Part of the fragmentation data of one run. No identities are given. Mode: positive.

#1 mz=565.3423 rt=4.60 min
409.005 (100)
441.218 (100)
135.052 (90)
408.804 (90)
452.973 (90)
403.957 (86)
417.396 (86)
132.096 (84)
233.074 (84)
444.129 (84)
327.075 (82)
359.104 (80)
388.887 (80)
563.219 (80)
283.128 (78)
405.855 (76)
387.068 (75)
491.953 (75)
420.888 (73)
318.202 (71)
424.818 (71)
462.807 (71)
127.990 (69)
502.815 (69)
504.278 (69)
359.179 (67)
563.404 (67)
563.346 (65)
282.097 (63)
430.225 (63)
482.167 (63)
518.276 (63)
518.811 (59)
321.216 (57)
403.097 (57)
221.140 (55)

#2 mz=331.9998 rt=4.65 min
258.103 (100)
134.094 (96)
321.220 (96)
243.880 (95)
301.049 (95)
222.150 (91)
286.908 (91)
152.106 (89)
167.034 (89)
219.117 (89)
183.070 (87)
314.188 (87)
270.862 (80)
235.135 (78)
329.228 (78)
257.059 (76)
275.124 (75)
314.218 (75)
309.174 (73)
235.013 (69)
255.004 (67)
135.049 (62)
220.933 (62)
221.116 (62)
151.146 (60)
226.155 (60)
271.075 (60)
279.080 (58)
211.052 (56)
245.141 (56)
291.165 (56)
329.192 (55)
316.231 (51)
246.870 (47)
279.163 (47)
210.844 (45)

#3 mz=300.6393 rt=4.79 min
214.096 (100)
212.923 (93)
269.939 (92)
143.031 (90)
221.122 (85)
224.897 (83)
252.022 (83)
190.139 (80)
211.130 (77)
164.983 (72)
172.998 (72)
182.048 (72)
234.105 (70)
159.077 (67)
172.130 (67)
276.142 (67)
211.061 (65)
259.201 (65)
95.086 (63)
101.856 (63)
111.054 (63)
151.971 (63)
283.195 (63)
218.908 (62)
177.066 (60)
244.113 (60)
270.224 (60)
247.145 (58)
189.062 (57)
222.118 (57)
250.937 (57)
255.895 (57)
140.141 (55)
246.955 (55)
100.082 (53)
139.072 (53)

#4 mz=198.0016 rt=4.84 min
156.973 (100)
120.951 (82)
140.961 (64)
174.974 (54)
138.951 (52)
176.983 (45)
152.035 (36)
152.062 (35)
173.014 (31)
110.976 (29)
148.946 (29)
140.943 (28)
116.974 (27)
158.969 (27)
157.965 (27)
144.073 (25)
122.945 (24)
106.987 (21)
194.092 (21)
176.894 (18)
150.952 (15)
138.862 (7)

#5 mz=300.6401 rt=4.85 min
108.950 (100)
158.067 (95)
196.086 (92)
226.119 (92)
166.071 (90)
211.046 (89)
243.116 (87)
274.125 (86)
224.900 (81)
235.135 (81)
115.075 (79)
244.124 (79)
231.142 (78)
269.995 (76)
223.139 (75)
223.898 (75)
244.284 (75)
245.032 (75)
193.112 (73)
164.919 (71)
239.178 (71)
234.065 (70)
239.915 (70)
139.069 (67)
212.924 (67)
253.136 (67)
286.059 (67)
183.084 (65)
189.087 (65)
215.038 (65)

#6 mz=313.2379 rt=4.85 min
280.905 (100)
261.987 (84)
239.098 (83)
170.117 (81)
212.100 (81)
231.139 (81)
176.110 (73)
247.887 (72)
296.193 (72)
251.937 (70)
150.965 (67)
144.106 (66)
109.097 (64)
139.010 (64)
225.139 (64)
164.120 (63)
272.112 (63)
151.114 (61)
207.058 (59)
147.012 (58)
221.166 (58)
240.118 (58)
160.890 (56)
185.116 (56)
238.130 (56)
269.207 (55)
198.126 (52)
259.887 (52)
92.054 (50)
238.898 (47)
249.897 (47)
229.040 (45)
268.206 (45)
153.038 (42)
275.002 (42)
219.152 (41)

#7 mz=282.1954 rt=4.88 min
184.113 (100)
185.113 (31)
156.064 (18)
197.040 (18)
232.971 (17)
158.120 (16)
211.993 (16)
164.957 (15)
171.116 (15)
197.133 (15)
105.069 (15)
107.080 (15)
149.097 (15)
159.113 (15)
168.073 (14)
189.019 (14)
234.904 (14)
121.101 (14)
140.965 (14)
199.141 (14)
204.938 (14)
209.142 (14)
210.125 (14)
186.110 (13)
196.111 (13)
253.069 (13)
93.069 (13)
171.987 (13)
232.127 (13)
140.104 (13)
212.141 (12)
169.086 (12)
236.110 (11)
110.070 (11)
280.179 (11)
155.918 (11)

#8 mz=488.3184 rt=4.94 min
470.287 (100)
413.260 (86)
471.294 (69)
414.266 (49)
412.280 (43)
395.260 (40)
322.781 (38)
414.272 (32)
456.252 (32)
226.805 (31)
364.845 (31)
428.879 (29)
447.685 (29)
213.171 (28)
398.186 (28)
123.115 (26)
227.144 (26)
304.155 (26)
485.784 (26)
133.098 (26)
361.260 (26)
391.864 (26)
107.084 (25)
332.864 (25)
399.139 (25)
187.108 (25)
351.074 (25)
472.265 (25)
130.086 (24)
278.114 (24)
279.067 (24)
286.912 (24)
452.276 (24)
486.253 (24)
236.150 (24)
240.742 (24)

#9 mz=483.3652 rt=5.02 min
412.286 (100)
338.250 (33)
227.147 (26)
413.288 (23)
304.183 (20)
337.251 (19)
228.180 (18)
319.228 (17)
184.100 (16)
208.133 (15)
157.018 (14)
317.145 (14)
158.084 (14)
257.125 (13)
431.320 (13)
213.168 (13)
410.831 (13)
145.013 (12)
169.044 (12)
295.084 (12)
73.026 (12)
101.036 (12)
167.081 (12)
197.087 (12)
255.211 (12)
259.121 (12)
275.160 (12)
291.145 (12)
296.200 (11)
383.280 (11)
422.262 (11)
177.122 (11)
338.318 (11)
325.177 (11)
338.205 (11)
123.035 (10)

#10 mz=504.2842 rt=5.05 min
250.172 (100)
366.881 (80)
438.312 (77)
444.271 (71)
317.121 (68)
274.141 (65)
145.104 (64)
488.282 (62)
407.858 (61)
366.180 (59)
400.244 (59)
406.838 (59)
53.076 (58)
285.113 (58)
299.187 (58)
430.852 (58)
485.296 (58)
437.800 (57)
163.111 (55)
205.131 (55)
340.055 (55)
115.085 (54)
274.906 (54)
429.234 (54)
345.657 (51)
347.150 (51)
415.689 (51)
446.047 (51)
478.767 (51)
154.081 (49)
341.117 (49)
382.075 (49)
127.032 (46)
433.882 (46)
374.799 (45)
410.798 (45)

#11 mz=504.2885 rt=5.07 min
410.827 (100)
358.900 (95)
330.189 (85)
502.467 (80)
155.071 (78)
181.075 (78)
416.823 (78)
456.151 (78)
390.226 (77)
412.264 (77)
215.140 (75)
455.272 (75)
123.113 (72)
183.078 (72)
412.082 (72)
318.855 (70)
385.132 (70)
354.952 (68)
406.293 (68)
452.037 (68)
365.080 (67)
251.110 (65)
262.148 (65)
413.275 (65)
207.057 (62)
236.900 (60)
267.092 (58)
326.802 (58)
294.831 (57)
323.220 (57)
454.257 (57)
191.084 (55)
388.137 (55)
405.895 (55)
374.839 (53)
418.210 (53)

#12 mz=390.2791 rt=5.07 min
358.234 (100)
221.106 (63)
253.128 (59)
226.125 (44)
315.099 (35)
292.828 (34)
178.045 (32)
297.898 (32)
314.199 (32)
222.138 (32)
312.232 (31)
329.246 (31)
288.904 (30)
121.028 (29)
231.136 (28)
300.138 (28)
360.255 (27)
388.286 (27)
357.420 (27)
218.860 (26)
264.182 (26)
324.840 (26)
369.379 (26)
107.082 (25)
176.101 (25)
260.164 (25)
290.116 (25)
359.240 (25)
373.280 (25)
149.024 (24)
174.104 (24)
208.104 (24)
334.121 (24)
336.910 (24)
188.103 (24)
340.379 (24)

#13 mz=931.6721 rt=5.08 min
430.291 (100)
466.316 (88)
413.284 (75)
412.272 (57)
448.302 (47)
467.322 (42)
225.106 (37)
668.710 (37)
861.110 (37)
586.977 (34)
721.662 (33)
467.365 (32)
337.243 (31)
450.316 (30)
893.099 (30)
432.296 (29)
534.869 (28)
408.225 (27)
466.361 (27)
449.316 (27)
545.165 (27)
431.290 (25)
862.097 (25)
798.601 (24)
812.146 (24)
303.170 (22)
717.732 (22)
226.179 (21)
590.759 (19)
463.248 (16)
752.718 (16)
227.171 (16)
415.471 (15)
772.566 (15)
843.151 (14)
835.338 (13)

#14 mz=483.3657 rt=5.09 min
412.281 (100)
337.250 (76)
413.289 (66)
319.239 (37)
414.289 (30)
338.249 (29)
227.140 (26)
229.153 (26)
215.152 (25)
279.217 (24)
193.187 (23)
211.154 (22)
305.090 (22)
283.216 (22)
205.115 (21)
274.732 (21)
294.227 (21)
455.884 (21)
209.135 (21)
221.122 (21)
225.161 (21)
320.148 (21)
107.084 (21)
131.085 (21)
210.131 (20)
213.084 (20)
327.220 (20)
394.651 (20)
457.254 (20)
171.791 (20)
305.208 (20)
318.306 (20)
411.304 (20)
238.047 (19)
320.255 (19)
336.181 (19)

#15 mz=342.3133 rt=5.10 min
296.293 (100)
297.299 (26)
278.275 (26)
297.322 (24)
277.902 (20)
100.072 (18)
300.115 (18)
183.998 (17)
274.175 (17)
111.079 (17)
299.302 (16)
95.112 (15)
117.069 (15)
172.107 (15)
173.085 (15)
271.177 (14)
149.063 (14)
198.146 (14)
198.922 (14)
263.885 (14)
137.058 (13)
163.114 (13)
241.079 (13)
324.984 (12)
340.240 (12)
175.993 (12)
279.287 (12)
264.134 (12)
236.903 (11)
165.126 (11)
237.897 (11)
298.204 (11)
242.999 (11)
271.964 (10)
308.912 (9)
196.887 (9)

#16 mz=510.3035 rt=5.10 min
507.344 (100)
508.343 (67)
296.293 (54)
383.693 (42)
456.249 (42)
461.670 (40)
278.064 (38)
269.038 (36)
346.332 (36)
454.453 (36)
220.091 (34)
293.135 (34)
133.102 (33)
434.838 (33)
295.163 (32)
297.098 (32)
311.176 (32)
343.110 (32)
420.053 (32)
475.287 (32)
107.080 (30)
454.258 (30)
165.065 (30)
407.112 (29)
175.099 (28)
185.015 (28)
298.122 (27)
419.237 (27)
428.923 (27)
508.209 (26)
163.112 (25)
377.801 (25)
431.164 (25)
496.911 (25)
242.881 (24)
255.129 (24)

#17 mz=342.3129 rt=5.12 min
296.293 (100)
297.293 (46)
231.179 (22)
136.923 (21)
109.106 (20)
291.114 (20)
144.032 (19)
203.116 (18)
202.118 (17)
156.037 (17)
340.265 (17)
212.196 (16)
264.111 (16)
110.972 (16)
142.019 (16)
239.878 (15)
173.100 (14)
330.906 (14)
150.085 (13)
215.090 (13)
228.048 (13)
267.991 (13)
107.088 (12)
163.967 (12)
251.198 (12)
248.869 (12)
233.101 (12)
239.117 (11)
297.098 (11)
292.982 (11)
289.246 (10)
177.112 (10)
252.269 (10)
299.236 (10)
309.903 (10)
240.134 (9)

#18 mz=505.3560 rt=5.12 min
489.317 (100)
390.317 (93)
348.896 (91)
273.068 (90)
392.842 (90)
141.076 (88)
425.064 (88)
171.186 (81)
257.103 (81)
277.099 (81)
349.324 (81)
410.226 (74)
480.163 (72)
441.257 (71)
368.248 (69)
279.120 (67)
323.124 (67)
503.317 (67)
250.187 (66)
356.920 (66)
357.913 (66)
498.531 (64)
338.886 (62)
408.217 (62)
438.193 (60)
503.284 (60)
373.219 (59)
128.071 (57)
289.162 (57)
353.836 (57)
497.170 (57)
240.035 (55)
115.071 (53)
364.294 (53)

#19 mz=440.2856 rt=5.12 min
296.293 (100)
342.299 (62)
297.298 (32)
343.303 (14)
195.031 (10)
437.188 (10)
438.186 (10)
244.132 (9)
299.339 (9)
244.163 (9)
252.199 (8)
234.002 (8)
226.119 (7)
148.077 (7)
315.216 (7)
109.099 (7)
131.080 (7)
249.124 (7)
266.747 (7)
186.088 (7)
314.881 (7)
344.296 (7)
437.256 (7)
397.146 (6)
253.269 (6)
272.881 (6)
277.155 (6)
370.869 (6)
374.119 (6)
403.122 (6)
79.873 (6)
299.157 (6)
319.137 (6)
110.068 (6)
143.982 (6)
227.096 (6)

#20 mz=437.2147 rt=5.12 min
296.294 (100)
342.299 (39)
343.298 (14)
308.108 (13)
393.236 (13)
149.068 (13)
290.117 (12)
370.869 (12)
205.092 (12)
303.122 (12)
369.154 (12)
296.111 (11)
265.108 (11)
230.982 (11)
217.125 (11)
208.958 (10)
235.129 (10)
297.288 (10)
417.294 (10)
421.261 (10)
422.229 (10)
98.091 (10)
309.115 (10)
376.869 (10)
406.213 (10)
155.900 (10)
139.078 (9)
199.096 (9)
236.129 (9)
348.409 (9)
225.052 (9)
295.108 (9)
362.863 (9)
376.193 (9)
435.157 (9)
142.047 (9)

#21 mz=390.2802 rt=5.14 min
358.234 (100)
141.050 (42)
254.128 (41)
241.106 (37)
334.081 (37)
223.100 (36)
155.153 (35)
251.091 (35)
109.101 (34)
170.065 (34)
291.862 (33)
159.100 (33)
297.098 (33)
227.111 (32)
372.219 (32)
385.343 (32)
259.118 (31)
348.264 (31)
362.162 (31)
136.076 (30)
320.104 (30)
328.109 (30)
338.373 (30)
229.041 (30)
209.096 (29)
178.989 (28)
292.154 (28)
361.272 (28)
201.159 (28)
227.852 (28)
249.158 (28)
278.206 (28)
356.217 (28)
359.259 (28)
236.202 (27)
374.176 (27)

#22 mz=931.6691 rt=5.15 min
466.317 (100)
448.306 (79)
430.296 (71)
412.281 (57)
467.322 (44)
432.304 (34)
431.295 (33)
449.300 (27)
468.312 (25)
447.954 (24)
776.138 (23)
468.394 (22)
449.336 (20)
582.780 (18)
433.311 (17)
488.331 (16)
641.155 (16)
164.033 (16)
511.277 (16)
338.249 (15)
529.799 (15)
448.384 (13)
327.172 (13)
737.479 (13)
737.917 (13)
754.297 (13)
795.875 (13)
249.177 (12)
727.384 (12)
702.378 (12)
747.588 (11)
469.330 (11)
755.834 (11)
443.265 (11)
472.240 (11)
518.499 (11)

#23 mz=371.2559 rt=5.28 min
329.194 (100)
235.079 (62)
278.878 (46)
283.175 (45)
322.863 (44)
206.136 (43)
183.103 (40)
263.211 (40)
281.937 (40)
182.995 (39)
326.306 (39)
259.134 (39)
323.915 (39)
140.140 (38)
236.083 (38)
266.153 (37)
322.213 (37)
266.198 (36)
163.091 (35)
273.845 (35)
123.117 (34)
196.077 (34)
259.878 (34)
277.198 (34)
146.034 (33)
147.092 (33)
235.145 (33)
293.179 (33)
178.135 (32)
219.155 (32)
355.245 (32)
224.151 (32)
246.880 (32)
212.109 (31)
290.870 (31)
160.076 (30)

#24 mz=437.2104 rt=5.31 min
311.232 (100)
132.999 (76)
229.116 (68)
408.193 (67)
184.073 (65)
383.099 (65)
242.107 (64)
396.095 (61)
407.272 (61)
218.084 (60)
269.112 (60)
186.931 (59)
262.119 (57)
322.102 (57)
134.089 (56)
189.130 (56)
203.113 (55)
331.184 (55)
342.921 (55)
183.148 (53)
420.203 (53)
241.106 (52)
131.084 (51)
136.004 (51)
181.043 (51)
342.869 (51)
411.804 (51)
135.121 (49)
176.921 (49)
272.171 (49)
305.145 (49)
336.224 (49)
201.081 (48)
304.145 (45)
435.228 (45)
268.124 (44)

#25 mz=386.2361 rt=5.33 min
219.088 (100)
201.080 (86)
237.094 (83)
149.063 (41)
205.893 (40)
202.089 (39)
231.978 (38)
265.860 (38)
266.874 (38)
247.991 (35)
303.000 (35)
356.234 (35)
183.062 (35)
173.048 (33)
211.040 (33)
235.062 (32)
194.106 (32)
271.180 (32)
242.139 (31)
366.247 (31)
121.100 (30)
108.044 (29)
333.237 (29)
363.215 (29)
198.131 (29)
273.137 (29)
303.887 (29)
147.120 (28)
214.122 (28)
259.066 (28)
316.840 (28)
328.884 (28)
144.111 (27)
155.036 (27)
183.082 (27)
222.132 (27)

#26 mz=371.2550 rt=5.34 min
237.112 (100)
329.180 (77)
219.089 (72)
225.043 (71)
184.073 (68)
272.170 (68)
183.873 (66)
247.931 (60)
274.164 (60)
239.073 (57)
175.133 (56)
226.170 (56)
132.077 (54)
342.302 (52)
123.060 (51)
223.124 (51)
47.991 (50)
105.067 (50)
178.124 (50)
284.148 (50)
288.157 (50)
201.081 (49)
205.069 (49)
349.211 (49)
134.901 (48)
258.125 (48)
161.916 (46)
202.107 (46)
305.180 (46)
197.085 (45)
184.990 (44)
203.127 (44)
217.012 (44)
230.918 (44)
343.242 (44)
220.090 (43)

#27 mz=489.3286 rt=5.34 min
353.150 (100)
310.891 (85)
345.199 (81)
395.817 (81)
380.889 (80)
219.093 (77)
199.931 (75)
443.223 (74)
458.243 (72)
312.152 (71)
261.899 (70)
487.296 (70)
187.028 (68)
267.153 (68)
434.289 (68)
164.064 (65)
399.779 (65)
486.226 (65)
207.057 (64)
429.309 (64)
409.170 (62)
145.097 (61)
241.978 (61)
268.192 (61)
429.470 (61)
157.103 (59)
385.190 (59)
201.069 (58)
189.083 (57)
255.058 (57)
352.660 (57)
396.400 (57)
479.922 (57)
183.070 (55)
271.124 (55)
459.255 (55)

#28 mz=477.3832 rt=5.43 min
475.284 (100)
250.178 (88)
251.184 (29)
429.280 (23)
189.095 (20)
385.390 (19)
211.096 (19)
431.271 (19)
225.082 (18)
185.131 (18)
234.123 (18)
237.111 (18)
276.903 (18)
281.146 (17)
330.124 (17)
345.109 (17)
417.246 (17)
252.183 (17)
268.183 (17)
387.237 (17)
197.127 (16)
109.066 (16)
424.867 (16)
462.148 (15)
250.051 (15)
286.309 (15)
447.188 (15)
133.079 (14)
139.069 (14)
200.982 (14)
420.199 (14)
457.232 (14)
341.257 (14)
360.218 (14)
263.071 (14)
293.224 (14)

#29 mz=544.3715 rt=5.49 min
512.321 (100)
513.327 (41)
236.142 (27)
156.985 (25)
424.476 (24)
349.152 (24)
430.952 (23)
135.114 (22)
321.170 (22)
382.153 (20)
534.984 (20)
421.003 (20)
495.819 (19)
389.432 (19)
451.182 (19)
287.114 (18)
331.068 (18)
454.427 (18)
316.040 (18)
348.156 (18)
357.262 (18)
458.918 (18)
295.145 (17)
318.248 (17)
341.853 (17)
398.678 (17)
431.014 (17)
542.327 (17)
277.132 (17)
497.056 (17)
304.165 (17)
440.011 (17)
466.875 (17)
523.769 (17)
137.055 (16)
519.079 (16)

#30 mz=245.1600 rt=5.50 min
135.049 (100)
171.103 (44)
149.985 (37)
200.923 (36)
119.044 (35)
147.031 (35)
173.121 (35)
120.082 (34)
168.065 (34)
179.919 (34)
166.829 (32)
194.906 (31)
136.055 (30)
157.887 (30)
167.975 (28)
177.040 (28)
234.949 (28)
135.110 (27)
201.019 (27)
177.903 (26)
183.067 (25)
237.132 (24)
195.943 (23)
132.960 (22)
209.007 (20)
135.151 (5)

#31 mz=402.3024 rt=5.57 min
230.139 (100)
174.070 (61)
383.267 (58)
282.887 (50)
142.078 (45)
234.050 (41)
286.199 (41)
167.001 (40)
125.046 (39)
147.106 (39)
330.923 (38)
141.076 (36)
161.084 (36)
290.158 (36)
152.057 (35)
244.188 (35)
316.216 (35)
218.116 (34)
121.026 (34)
164.918 (34)
175.080 (34)
302.238 (34)
345.250 (34)
179.117 (33)
352.253 (33)
399.226 (33)
151.008 (32)
287.158 (32)
330.239 (32)
203.107 (31)
277.251 (31)
333.255 (31)
160.963 (30)
275.130 (30)
281.175 (30)
344.254 (30)

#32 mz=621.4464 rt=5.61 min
450.823 (100)
149.051 (90)
355.256 (88)
239.138 (83)
267.079 (81)
275.137 (81)
351.055 (79)
381.142 (78)
558.782 (78)
257.161 (76)
426.247 (76)
372.223 (74)
390.175 (74)
610.770 (74)
467.925 (72)
382.157 (71)
607.357 (71)
377.193 (69)
595.296 (69)
247.114 (67)
343.017 (67)
261.166 (65)
295.228 (65)
409.158 (65)
600.811 (65)
377.158 (64)
391.245 (64)
405.198 (62)
148.117 (60)
149.981 (60)
529.172 (60)
495.137 (59)
532.777 (59)
435.327 (57)
521.967 (57)
566.771 (57)

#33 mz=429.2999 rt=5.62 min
227.111 (100)
235.154 (100)
136.044 (98)
183.119 (95)
210.145 (95)
257.180 (89)
140.144 (84)
237.175 (84)
240.099 (84)
245.062 (84)
389.244 (84)
267.893 (82)
178.122 (81)
239.104 (79)
287.057 (79)
317.233 (79)
279.150 (77)
306.374 (77)
315.859 (77)
122.103 (75)
292.869 (75)
300.118 (75)
328.145 (75)
400.297 (75)
197.040 (74)
229.155 (74)
120.088 (72)
159.022 (72)
410.113 (72)
158.090 (70)
210.009 (70)
411.259 (70)
287.134 (68)
394.287 (68)
99.077 (67)
233.092 (67)

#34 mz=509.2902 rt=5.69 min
507.261 (100)
331.094 (57)
360.962 (51)
507.305 (49)
449.265 (45)
117.069 (44)
214.014 (43)
392.841 (43)
436.856 (43)
360.085 (42)
506.337 (42)
247.161 (41)
357.371 (40)
409.222 (40)
116.070 (39)
413.186 (39)
249.149 (38)
262.122 (38)
293.208 (38)
310.127 (38)
213.118 (37)
311.067 (37)
231.090 (37)
239.117 (37)
373.168 (37)
237.117 (36)
384.054 (36)
300.297 (35)
432.213 (35)
232.919 (34)
112.992 (33)
173.131 (33)
276.910 (33)
316.943 (33)
390.879 (32)
401.070 (32)

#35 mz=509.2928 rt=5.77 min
507.256 (100)
347.213 (54)
304.673 (44)
362.984 (40)
305.122 (40)
350.139 (40)
355.815 (40)
109.099 (37)
258.858 (35)
274.029 (35)
361.227 (35)
215.090 (34)
240.094 (34)
371.670 (34)
436.515 (34)
321.171 (33)
376.092 (33)
191.101 (33)
232.178 (33)
257.116 (33)
263.086 (33)
354.866 (33)
462.259 (33)
231.088 (32)
296.118 (32)
328.218 (32)
367.286 (32)
417.816 (32)
221.134 (31)
150.054 (30)
158.090 (30)
322.048 (30)
391.183 (30)
290.212 (29)
412.839 (29)
490.308 (29)

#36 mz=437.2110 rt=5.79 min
198.095 (100)
237.119 (89)
262.026 (82)
373.973 (77)
190.082 (75)
301.181 (75)
342.789 (75)
121.063 (74)
208.033 (74)
411.695 (74)
419.343 (74)
105.067 (72)
169.051 (72)
193.126 (72)
344.856 (72)
349.275 (72)
257.212 (71)
264.163 (71)
198.992 (67)
248.130 (67)
306.085 (67)
391.244 (67)
130.061 (66)
229.158 (64)
318.899 (64)
331.674 (64)
225.082 (62)
229.050 (62)
249.177 (62)
421.281 (62)
162.099 (61)
229.017 (61)
324.177 (61)
181.019 (59)
235.163 (59)
270.997 (59)

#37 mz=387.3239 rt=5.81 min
165.088 (100)
324.330 (72)
290.141 (29)
137.065 (27)
315.156 (27)
115.085 (27)
109.066 (26)
102.053 (25)
155.073 (25)
163.112 (25)
314.256 (25)
227.177 (24)
147.019 (23)
249.228 (23)
183.054 (22)
257.107 (22)
159.115 (21)
334.719 (21)
94.072 (20)
163.079 (20)
290.171 (20)
136.920 (20)
190.139 (20)
245.178 (20)
297.198 (20)
113.066 (20)
297.102 (20)
320.044 (20)
356.300 (20)
116.069 (19)
291.169 (19)
294.070 (19)
211.058 (19)
250.984 (19)
303.098 (19)
138.073 (18)

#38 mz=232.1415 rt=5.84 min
188.069 (100)
160.074 (25)
189.072 (16)
203.092 (14)
175.094 (13)
161.073 (11)
121.057 (8)
133.065 (8)
138.089 (8)
161.094 (8)
160.146 (8)
176.098 (8)
171.110 (8)
198.925 (7)
147.096 (7)
186.126 (7)
204.098 (7)
132.080 (7)
199.144 (7)
202.135 (7)
158.092 (6)
175.059 (6)
177.111 (6)
192.871 (6)
204.139 (6)
202.081 (6)
216.939 (6)
188.133 (6)
160.101 (5)
177.148 (5)
82.029 (5)
116.942 (5)
133.081 (5)
201.084 (5)
171.840 (5)
134.054 (4)

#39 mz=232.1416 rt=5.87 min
188.068 (100)
160.076 (47)
189.073 (26)
161.100 (24)
109.002 (23)
101.950 (22)
99.027 (22)
175.103 (22)
216.168 (22)
157.939 (21)
180.066 (21)
133.063 (19)
162.020 (19)
203.091 (19)
217.153 (19)
146.094 (18)
121.087 (18)
160.042 (17)
171.019 (16)
157.105 (16)
188.023 (16)
187.958 (15)
145.063 (15)
209.124 (15)
203.916 (14)
163.111 (14)
134.054 (13)
204.097 (13)
144.051 (11)
196.914 (11)
156.970 (8)
161.036 (8)

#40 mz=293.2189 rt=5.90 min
249.182 (100)
160.129 (58)
107.047 (54)
189.909 (35)
203.095 (32)
269.910 (31)
107.084 (30)
130.081 (30)
157.899 (29)
260.067 (29)
219.067 (28)
155.108 (27)
242.908 (27)
136.083 (27)
144.094 (27)
176.992 (27)
149.090 (26)
121.094 (25)
133.022 (25)
236.979 (25)
212.053 (25)
182.089 (24)
149.009 (24)
149.026 (24)
97.064 (23)
157.100 (23)
172.078 (23)
266.136 (23)
175.033 (22)
244.919 (22)
251.189 (22)
232.912 (22)
276.165 (22)
144.958 (21)
150.085 (21)
181.005 (20)

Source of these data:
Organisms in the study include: Acropora, Porites
MS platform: maXis
Setting: Vostok island
Material: coral or algae tissue disc
Transect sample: D
Method: maXis qTOF positive mode
Extract: 70% methanol
Study: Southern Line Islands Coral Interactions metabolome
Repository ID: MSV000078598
